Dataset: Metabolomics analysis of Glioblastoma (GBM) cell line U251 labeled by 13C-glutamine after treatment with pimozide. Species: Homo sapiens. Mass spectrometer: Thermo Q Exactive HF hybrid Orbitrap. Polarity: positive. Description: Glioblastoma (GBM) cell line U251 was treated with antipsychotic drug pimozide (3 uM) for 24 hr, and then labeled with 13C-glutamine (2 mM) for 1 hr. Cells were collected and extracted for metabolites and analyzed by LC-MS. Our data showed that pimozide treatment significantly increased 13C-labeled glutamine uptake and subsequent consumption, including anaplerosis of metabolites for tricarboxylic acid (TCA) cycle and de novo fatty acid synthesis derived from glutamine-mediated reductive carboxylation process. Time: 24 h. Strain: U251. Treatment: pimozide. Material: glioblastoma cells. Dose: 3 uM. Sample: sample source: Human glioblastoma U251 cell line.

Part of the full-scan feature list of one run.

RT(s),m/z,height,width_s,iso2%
825,139.075,3.0e5,15,-
826,263.084,5.8e5,10,4
828,416.248,3.3e5,3,-
830,209.117,2.0e5,7,-
831,172.133,3.8e5,15,-
832,283.151,1.7e5,6,-
833,241.143,1.6e5,4,-
833,312.165,1.5e5,3,-
836,69.045,2.7e5,20,-
838,288.180,2.7e5,4,-
840,313.162,2.3e5,4,-
840,283.152,1.7e5,4,-
840,564.358,5.9e5,3,7
840,283.115,2.6e5,6,-
841,80.948,2.6e5,18,-
841,278.159,2.3e5,5,-
843,155.085,1.7e5,7,-
843,341.156,1.7e5,7,-
844,114.066,2.1e5,339,-
844,69.045,2.7e5,3,-
845,188.128,5.3e5,25,-
845,125.096,1.9e5,22,-
845,111.080,7.6e5,23,-
845,237.148,3.5e5,5,-
845,171.101,5.3e5,26,-
845,153.091,4.1e5,26,-
846,271.115,5.5e5,6,-
846,80.948,2.7e5,2,-
847,121.101,4.4e5,11,-
847,260.185,2.1e5,3,12
847,454.346,1.8e5,3,-
848,80.948,2.5e5,1,-
848,453.343,6.7e5,3,-
848,230.138,2.2e5,12,-
848,80.948,2.4e5,1,-
849,200.128,5.5e5,11,-
849,80.948,2.7e5,6,-
850,244.154,1.7e5,9,-
850,95.085,4.0e5,12,-
852,460.274,2.3e5,3,-
